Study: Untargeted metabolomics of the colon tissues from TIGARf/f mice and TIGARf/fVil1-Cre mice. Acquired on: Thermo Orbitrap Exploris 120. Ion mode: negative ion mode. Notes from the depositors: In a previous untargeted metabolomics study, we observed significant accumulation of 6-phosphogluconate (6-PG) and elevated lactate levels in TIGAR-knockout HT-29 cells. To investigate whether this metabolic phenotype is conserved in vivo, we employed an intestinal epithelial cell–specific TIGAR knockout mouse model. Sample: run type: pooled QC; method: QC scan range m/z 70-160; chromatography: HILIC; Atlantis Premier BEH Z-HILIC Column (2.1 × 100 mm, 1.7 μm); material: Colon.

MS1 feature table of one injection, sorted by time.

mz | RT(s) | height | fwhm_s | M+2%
119.9470 | 330 | 5.1e4 | 5 | -
146.9597 | 331 | 2.8e4 | 4 | -
109.0156 | 332 | 6.4e4 | 9 | -
114.0560 | 332 | 4.4e4 | 5 | -
102.0560 | 332 | 2.3e4 | 12 | -
103.0176 | 332 | 1.9e4 | 7 | -
94.0299 | 332 | 8.0e3 | 3 | -
99.0087 | 332 | 1.1e5 | 3 | -
112.9225 | 332 | 3.0e4 | 5 | -
111.0088 | 332 | 1.4e4 | 4 | -
139.0012 | 332 | 1.0e4 | 2 | -
80.0016 | 333 | 1.3e5 | 10 | -
84.9906 | 333 | 1.3e5 | 8 | -
145.0268 | 333 | 8.5e4 | 8 | -
109.0158 | 333 | 5.7e4 | 3 | -
136.0264 | 333 | 5.1e4 | 8 | -
78.9590 | 333 | 4.0e4 | 7 | -
146.9870 | 333 | 2.0e4 | 12 | -
83.0218 | 333 | 4.7e3 | 6 | -
94.9806 | 333 | 7.3e4 | 7 | -
92.0128 | 333 | 3.7e4 | 6 | -
121.9440 | 333 | 2.0e4 | 73 | -
123.0311 | 333 | 7.9e3 | 7 | -
133.0142 | 334 | 9.2e4 | 3 | -
118.0159 | 334 | 8.1e4 | 4 | -
101.0244 | 334 | 4.8e4 | 3 | -
112.9992 | 334 | 3.2e4 | 3 | -
80.9168 | 334 | 2.6e4 | 36 | -
145.0147 | 334 | 1.6e4 | 5 | -
131.0348 | 334 | 1.1e4 | 5 | -
121.0156 | 334 | 9.0e4 | 8 | -
117.9287 | 334 | 7.3e4 | 8 | -
112.9856 | 334 | 5.1e4 | 5 | -
78.9590 | 334 | 5.0e4 | 1 | -
96.9696 | 334 | 4.5e4 | 4 | -
130.0873 | 335 | 4.9e4 | 2 | -
103.0175 | 335 | 1.7e4 | 3 | -
111.0088 | 335 | 1.4e4 | 2 | -
78.9590 | 335 | 4.6e4 | 1 | -
87.0451 | 335 | 2.5e4 | 27 | -
94.0298 | 335 | 8.8e3 | 4 | -
75.0087 | 336 | 6.9e4 | 5 | -
123.9020 | 336 | 5.0e4 | 5 | -
131.0349 | 336 | 6.6e4 | 2 | -
122.0346 | 336 | 2.1e4 | 8 | -
113.0244 | 336 | 1.1e4 | 9 | -
123.0311 | 336 | 9.1e3 | 7 | -
118.0297 | 336 | 6.5e3 | 5 | -
93.0094 | 337 | 5.0e4 | 3 | -
78.9590 | 337 | 4.2e4 | 2 | -
108.0315 | 337 | 3.8e4 | 9 | -
112.0537 | 337 | 1.4e4 | 2 | -
120.0368 | 337 | 7.7e3 | 11 | -
74.0247 | 337 | 8.5e4 | 10 | -
104.0128 | 337 | 6.5e4 | 3 | -
130.0873 | 337 | 5.3e4 | 2 | -
115.0037 | 337 | 4.4e4 | 8 | -
148.9701 | 337 | 4.3e4 | 5 | -
116.0717 | 337 | 4.0e4 | 18 | -
90.0097 | 337 | 3.2e4 | 9 | -
112.0233 | 337 | 7.4e3 | 15 | -
129.0193 | 338 | 1.9e4 | 14 | -
124.0073 | 338 | 1.8e4 | 3 | -
136.0073 | 338 | 1.2e4 | 2 | -
117.0557 | 338 | 8.0e3 | 66 | -
112.0465 | 338 | 6.6e3 | 9 | -
79.0175 | 338 | 3.1e4 | 6 | -
78.9188 | 338 | 2.5e4 | 19 | -
118.0159 | 339 | 8.1e4 | 2 | -
119.9470 | 339 | 5.0e4 | 7 | -
75.0087 | 340 | 6.7e4 | 4 | -
112.9856 | 340 | 5.2e4 | 4 | -
147.0298 | 340 | 4.9e4 | 7 | -
129.0193 | 340 | 4.3e4 | 3 | -
79.0176 | 340 | 3.0e4 | 2 | -
114.9205 | 340 | 1.0e4 | 12 | -
141.0113 | 340 | 1.0e4 | 3 | -
72.9931 | 340 | 4.8e4 | 2 | -
146.9591 | 340 | 2.7e4 | 7 | -
133.0142 | 341 | 1.1e5 | 2 | -
104.0128 | 341 | 6.5e4 | 8 | -
92.0254 | 341 | 4.7e4 | 5 | -
94.0298 | 341 | 9.1e3 | 4 | -
98.9489 | 341 | 7.7e4 | 2 | -
112.9992 | 341 | 2.9e4 | 3 | -
141.0104 | 341 | 1.2e4 | 16 | -
74.0247 | 342 | 8.0e4 | 2 | -
78.9594 | 342 | 6.8e4 | 3 | -
146.9587 | 342 | 3.1e4 | 10 | -
118.9269 | 342 | 2.1e4 | 11 | -
131.0347 | 342 | 9.0e3 | 2 | -
116.9230 | 342 | 5.1e3 | 11 | -
97.0295 | 342 | 5.0e3 | 13 | -
84.9906 | 343 | 1.1e5 | 2 | -
118.0159 | 343 | 8.0e4 | 5 | -
89.0278 | 343 | 5.8e3 | 16 | -
126.0309 | 343 | 8.7e4 | 13 | -
115.0037 | 343 | 6.0e4 | 7 | -
146.9870 | 343 | 2.0e4 | 21 | -
112.0569 | 343 | 5.8e3 | 9 | -
80.0016 | 344 | 1.2e5 | 3 | -
145.0268 | 344 | 8.3e4 | 9 | -
130.0873 | 344 | 5.9e4 | 10 | -
96.0091 | 344 | 3.7e4 | 3 | -
129.0557 | 344 | 2.3e4 | 55 | -
83.0139 | 344 | 6.5e3 | 18 | -
74.0247 | 344 | 8.8e4 | 4 | -
117.9287 | 344 | 7.4e4 | 5 | -
109.0156 | 344 | 6.0e4 | 4 | -
94.0299 | 344 | 1.0e4 | 10 | -
95.0363 | 344 | 9.4e3 | 26 | -
115.9207 | 344 | 7.2e3 | 53 | -
84.9906 | 345 | 1.2e5 | 4 | -
72.9931 | 345 | 4.5e4 | 4 | -
116.0353 | 345 | 1.9e4 | 126 | -
154.9282 | 345 | 8.1e3 | 5 | -
136.8916 | 345 | 9.1e4 | 10 | -
104.0129 | 345 | 6.7e4 | 1 | -
112.9859 | 345 | 4.6e4 | 3 | -
92.0254 | 345 | 4.1e4 | 3 | -
111.0088 | 345 | 1.6e4 | 11 | -
80.0016 | 346 | 1.2e5 | 4 | -
73.0296 | 346 | 1.0e5 | 3 | -
111.0201 | 346 | 9.8e4 | 3 | -
118.0159 | 346 | 8.7e4 | 3 | -
98.9491 | 346 | 7.1e4 | 4 | -
112.9225 | 346 | 3.2e4 | 45 | -
103.0400 | 346 | 1.7e4 | 52 | -
131.0347 | 346 | 8.4e3 | 3 | -
89.0205 | 346 | 6.5e3 | 3 | -
116.9230 | 346 | 5.2e3 | 7 | -
121.0156 | 346 | 8.8e4 | 7 | -
92.0128 | 346 | 3.9e4 | 2 | -
71.0138 | 346 | 3.7e4 | 10 | -
112.9992 | 346 | 3.3e4 | 5 | -
90.0097 | 346 | 3.2e4 | 10 | -
116.0254 | 346 | 1.9e4 | 11 | -
115.0400 | 346 | 1.4e4 | 70 | -
123.0311 | 346 | 9.7e3 | 6 | -
74.0247 | 347 | 8.8e4 | 3 | -
94.9806 | 347 | 7.6e4 | 4 | -
104.0128 | 347 | 6.5e4 | 2 | -
111.0088 | 347 | 1.6e4 | 10 | -
96.9758 | 347 | 1.1e4 | 2 | -
126.0309 | 347 | 8.3e4 | 5 | -
117.9287 | 347 | 7.5e4 | 5 | -
75.0087 | 347 | 6.4e4 | 2 | -
136.0264 | 347 | 4.8e4 | 9 | -
96.0091 | 347 | 3.8e4 | 3 | -
85.0062 | 347 | 8.0e3 | 8 | -
123.9020 | 348 | 5.4e4 | 19 | -
116.0716 | 348 | 4.0e4 | 4 | -
108.0315 | 348 | 3.7e4 | 11 | -
122.0346 | 348 | 2.0e4 | 8 | -
120.0266 | 348 | 8.6e3 | 3 | -
131.0907 | 348 | 5.0e3 | 31 | -
135.0424 | 349 | 1.2e5 | 21 | -
92.0128 | 349 | 4.0e4 | 8 | -
71.0138 | 349 | 3.8e4 | 2 | -
116.9306 | 349 | 1.2e4 | 4 | -
84.9907 | 349 | 1.1e5 | 3 | -
146.9687 | 349 | 6.1e4 | 4 | -
93.0096 | 349 | 4.8e4 | 3 | -
106.0285 | 349 | 2.7e4 | 44 | -
102.0560 | 349 | 2.1e4 | 28 | -
109.0156 | 350 | 6.5e4 | 6 | -
92.0254 | 350 | 4.6e4 | 7 | -
103.0175 | 350 | 1.7e4 | 14 | -
131.0348 | 350 | 9.6e3 | 4 | -
80.0016 | 350 | 1.1e5 | 3 | -
118.0159 | 350 | 8.7e4 | 3 | -
98.9490 | 350 | 7.9e4 | 6 | -
74.0247 | 350 | 7.8e4 | 2 | -
94.9806 | 350 | 7.8e4 | 3 | -
75.0087 | 350 | 7.1e4 | 7 | -
71.0138 | 350 | 4.1e4 | 2 | -
112.9992 | 350 | 3.1e4 | 6 | -
146.9736 | 350 | 2.4e4 | 148 | -
110.0248 | 350 | 1.4e4 | 18 | -
146.9758 | 350 | 9.9e3 | 50 | -
123.0311 | 350 | 8.7e3 | 6 | -
96.0090 | 350 | 3.8e4 | 4 | -
111.0311 | 350 | 1.1e4 | 3 | -
111.0000 | 351 | 7.4e3 | 139 | -
80.0016 | 351 | 1.1e5 | 3 | -
116.0717 | 351 | 3.7e4 | 4 | -
146.9590 | 351 | 2.8e4 | 12 | -
141.0098 | 351 | 1.1e4 | 17 | -
131.0346 | 351 | 7.8e3 | 3 | -
112.0466 | 351 | 6.1e3 | 18 | -
96.9601 | 352 | 2.7e4 | 15 | -
98.9490 | 352 | 7.5e4 | 4 | -
129.0193 | 352 | 1.6e4 | 3 | -
73.0296 | 353 | 9.8e4 | 3 | -
109.0156 | 353 | 6.1e4 | 5 | -
114.0560 | 353 | 4.0e4 | 29 | -
112.0536 | 353 | 1.6e4 | 3 | -
71.0138 | 354 | 1.2e5 | 3 | -
80.0016 | 354 | 1.1e5 | 4 | -
118.0159 | 354 | 8.1e4 | 12 | -
98.9490 | 354 | 7.8e4 | 2 | -
93.0093 | 354 | 6.2e4 | 3 | -
136.0264 | 354 | 4.4e4 | 2 | -
108.0316 | 354 | 3.7e4 | 3 | -
116.0254 | 354 | 1.9e4 | 6 | -
120.0370 | 354 | 8.7e3 | 4 | -
131.0348 | 354 | 8.5e3 | 9 | -
72.9931 | 355 | 4.6e4 | 3 | -
103.0175 | 355 | 1.6e4 | 5 | -
112.0406 | 355 | 1.1e4 | 9 | -
71.0138 | 355 | 5.9e4 | 8 | -
93.0094 | 355 | 5.3e4 | 3 | -
119.9470 | 355 | 4.4e4 | 4 | -
127.0149 | 355 | 2.4e4 | 27 | -
129.0193 | 356 | 3.3e4 | 2 | -
96.9601 | 356 | 2.9e4 | 3 | -
94.0299 | 356 | 8.9e3 | 5 | -
138.9706 | 356 | 5.3e3 | 4 | -
117.9287 | 356 | 7.0e4 | 2 | -
109.0156 | 356 | 6.8e4 | 7 | -
112.0152 | 356 | 5.0e4 | 4 | -
112.9993 | 356 | 3.0e4 | 3 | -
107.0363 | 356 | 8.7e3 | 170 | -
124.0516 | 356 | 6.9e3 | 159 | -
96.9696 | 357 | 8.7e4 | 4 | -
115.0037 | 357 | 8.6e4 | 3 | -
98.9490 | 357 | 8.0e4 | 3 | -
85.0295 | 357 | 7.0e4 | 2 | -
100.9461 | 357 | 2.8e4 | 3 | -
111.0088 | 357 | 2.4e4 | 12 | -
111.0312 | 357 | 1.1e4 | 6 | -
126.0309 | 357 | 8.6e4 | 8 | -
123.0311 | 357 | 7.9e3 | 5 | -
116.0717 | 358 | 3.7e4 | 7 | -
116.9231 | 358 | 5.3e3 | 13 | -
74.0247 | 358 | 8.4e4 | 13 | -
130.0873 | 358 | 5.2e4 | 11 | -
96.0091 | 359 | 3.8e4 | 6 | -
146.9869 | 359 | 2.0e4 | 10 | -
98.9490 | 359 | 8.2e4 | 8 | -
117.9287 | 359 | 7.3e4 | 5 | -
136.0264 | 359 | 4.5e4 | 5 | -
148.9701 | 359 | 4.5e4 | 9 | -
90.0277 | 359 | 2.9e4 | 15 | -
96.9696 | 360 | 6.9e4 | 15 | -
96.9601 | 360 | 4.3e4 | 4 | -
146.9592 | 360 | 3.2e4 | 12 | -
110.0248 | 360 | 1.4e4 | 3 | -
104.0131 | 360 | 5.5e4 | 2 | -
93.0094 | 360 | 5.0e4 | 12 | -
94.9806 | 361 | 7.8e4 | 12 | -
136.8916 | 361 | 7.3e4 | 10 | -
111.0201 | 361 | 8.7e4 | 3 | -
123.9020 | 361 | 5.1e4 | 21 | -
72.9931 | 361 | 4.9e4 | 12 | -
83.0362 | 361 | 7.1e3 | 42 | -
146.9781 | 361 | 6.1e3 | 10 | -
146.0306 | 361 | 5.7e3 | 36 | -
79.0176 | 362 | 3.0e4 | 4 | -
132.0304 | 362 | 6.4e3 | 8 | -
117.9287 | 362 | 7.2e4 | 2 | -
92.0128 | 362 | 3.9e4 | 11 | -
123.0311 | 362 | 8.3e3 | 5 | -
136.0264 | 363 | 4.5e4 | 3 | -
108.0316 | 363 | 3.3e4 | 5 | -
114.9205 | 363 | 9.3e3 | 6 | -
122.9852 | 363 | 7.7e3 | 5 | -
135.0424 | 363 | 1.2e5 | 2 | -
84.9908 | 363 | 9.7e4 | 2 | -
112.0535 | 363 | 1.8e4 | 8 | -
116.9306 | 363 | 1.5e4 | 8 | -
94.0298 | 363 | 9.7e3 | 7 | -
94.9806 | 364 | 8.0e4 | 4 | -
112.0152 | 364 | 4.9e4 | 2 | -
80.0016 | 364 | 1.2e5 | 2 | -
75.0087 | 364 | 5.9e4 | 1 | -
96.0091 | 364 | 4.1e4 | 9 | -
118.0510 | 364 | 9.5e3 | 26 | -
118.9269 | 365 | 2.2e4 | 6 | -
141.0098 | 365 | 9.0e3 | 7 | -
89.0206 | 365 | 5.5e3 | 6 | -
145.0268 | 365 | 8.2e4 | 16 | -
80.0017 | 366 | 1.0e5 | 2 | -
73.0296 | 366 | 9.9e4 | 2 | -
111.0202 | 366 | 8.5e4 | 3 | -
75.0087 | 366 | 6.5e4 | 5 | -
85.0294 | 366 | 2.8e4 | 6 | -
111.0312 | 366 | 1.1e4 | 11 | -
123.0311 | 366 | 8.0e3 | 11 | -
94.9806 | 367 | 8.5e4 | 2 | -
117.9286 | 367 | 8.5e4 | 3 | -
118.0159 | 367 | 8.3e4 | 2 | -
104.0128 | 367 | 6.8e4 | 5 | -
118.9420 | 367 | 6.2e4 | 2 | -
71.0138 | 367 | 5.2e4 | 24 | -
112.9855 | 367 | 5.0e4 | 2 | -
136.0264 | 367 | 4.6e4 | 4 | -
116.0717 | 367 | 3.9e4 | 8 | -
79.0175 | 367 | 3.5e4 | 6 | -
112.9992 | 367 | 3.1e4 | 3 | -
112.0406 | 367 | 1.1e4 | 11 | -
136.8916 | 367 | 8.2e4 | 8 | -
98.0247 | 367 | 5.7e4 | 7 | -
98.9558 | 367 | 4.1e4 | 3 | -
114.9340 | 367 | 3.6e4 | 204 | -
76.9700 | 367 | 3.4e4 | 43 | -
118.9269 | 367 | 2.4e4 | 3 | -
98.9643 | 367 | 1.1e4 | 3 | -
115.0038 | 368 | 1.3e5 | 3 | -
135.0424 | 368 | 1.2e5 | 13 | -
84.9906 | 368 | 1.1e5 | 7 | -
118.0160 | 368 | 7.8e4 | 3 | -
109.0156 | 368 | 6.4e4 | 2 | -
104.0130 | 368 | 6.1e4 | 2 | -
113.0550 | 368 | 3.4e4 | 49 | -
78.9188 | 368 | 2.4e4 | 8 | -
146.9870 | 368 | 1.7e4 | 3 | -
94.9806 | 368 | 8.2e4 | 2 | -
112.0153 | 368 | 4.7e4 | 7 | -
90.0097 | 368 | 3.2e4 | 39 | -
95.0250 | 369 | 2.3e4 | 72 | -
112.0566 | 369 | 5.9e3 | 13 | -
145.0268 | 369 | 8.2e4 | 13 | -
126.0309 | 369 | 8.0e4 | 6 | -
109.0156 | 369 | 6.2e4 | 3 | -
92.0128 | 369 | 3.9e4 | 11 | -
116.0717 | 369 | 3.7e4 | 3 | -
110.0248 | 369 | 1.4e4 | 11 | -
89.0224 | 369 | 1.3e4 | 5 | -
85.0294 | 370 | 2.9e4 | 5 | -
131.0348 | 370 | 6.9e3 | 10 | -
88.9880 | 370 | 3.2e4 | 13 | -
112.9993 | 370 | 3.0e4 | 2 | -
130.9922 | 370 | 2.6e4 | 76 | -
120.0244 | 370 | 6.7e3 | 3 | -
80.0016 | 371 | 1.1e5 | 4 | -
84.9907 | 371 | 1.1e5 | 4 | -
104.0128 | 371 | 6.3e4 | 5 | -
72.9931 | 371 | 5.0e4 | 2 | -
146.9589 | 371 | 2.6e4 | 7 | -
146.9870 | 371 | 2.0e4 | 4 | -
98.9491 | 371 | 6.9e4 | 4 | -
143.1077 | 371 | 4.9e4 | 92 | -
122.0346 | 371 | 1.9e4 | 34 | -
141.0113 | 371 | 6.6e3 | 3 | -
146.9515 | 371 | 4.7e3 | 7 | -
103.0176 | 372 | 1.6e4 | 19 | -
94.0298 | 372 | 9.0e3 | 4 | -
136.0264 | 372 | 4.5e4 | 6 | -
119.9470 | 372 | 3.7e4 | 6 | -
108.0315 | 372 | 3.6e4 | 16 | -
112.9992 | 372 | 3.0e4 | 3 | -
118.9269 | 372 | 2.1e4 | 4 | -
113.0356 | 372 | 1.7e4 | 41 | -
134.9875 | 372 | 1.2e4 | 73 | -
94.9806 | 373 | 8.4e4 | 4 | -
112.0153 | 373 | 4.5e4 | 12 | -
118.0298 | 373 | 5.9e3 | 12 | -
136.8916 | 373 | 6.7e4 | 2 | -
78.9188 | 373 | 2.5e4 | 11 | -
93.0094 | 374 | 7.1e4 | 10 | -
112.9856 | 374 | 5.1e4 | 6 | -
80.9168 | 374 | 3.0e4 | 39 | -
119.0172 | 374 | 8.6e4 | 2 | -
119.9470 | 374 | 3.7e4 | 8 | -
131.0348 | 374 | 8.1e3 | 6 | -
121.0156 | 375 | 7.9e4 | 7 | -
118.0159 | 375 | 7.8e4 | 3 | -
98.9491 | 375 | 7.0e4 | 3 | -
118.9269 | 375 | 2.0e4 | 2 | -
111.0311 | 375 | 8.1e3 | 3 | -
120.0271 | 375 | 8.0e3 | 3 | -
101.9816 | 376 | 1.1e4 | 4 | -
116.0070 | 376 | 6.8e3 | 45 | -
94.9806 | 376 | 8.4e4 | 4 | -
117.9287 | 376 | 7.4e4 | 8 | -
112.9992 | 376 | 2.8e4 | 4 | -
102.0560 | 376 | 2.3e4 | 7 | -
94.0298 | 376 | 8.1e3 | 2 | -
83.0362 | 376 | 7.3e3 | 120 | -
72.9931 | 377 | 5.0e4 | 6 | -
125.0105 | 377 | 5.0e3 | 38 | -
118.0161 | 377 | 7.5e4 | 2 | -
104.0128 | 377 | 5.8e4 | 1 | -
100.9461 | 377 | 2.7e4 | 28 | -
146.9870 | 377 | 1.9e4 | 6 | -
146.9584 | 378 | 2.5e4 | 12 | -
112.0465 | 378 | 6.1e3 | 6 | -
104.0128 | 378 | 5.9e4 | 6 | -
112.9856 | 378 | 4.7e4 | 2 | -
80.0016 | 379 | 1.1e5 | 9 | -
96.9696 | 379 | 3.3e4 | 3 | -
112.9993 | 379 | 2.9e4 | 4 | -
94.0298 | 379 | 1.1e4 | 5 | -
112.0233 | 379 | 6.0e3 | 37 | -
98.0247 | 379 | 5.8e4 | 10 | -
75.0087 | 380 | 6.0e4 | 13 | -
116.0717 | 380 | 4.0e4 | 20 | -
118.0299 | 380 | 5.6e3 | 9 | -
111.0312 | 380 | 9.6e3 | 7 | -
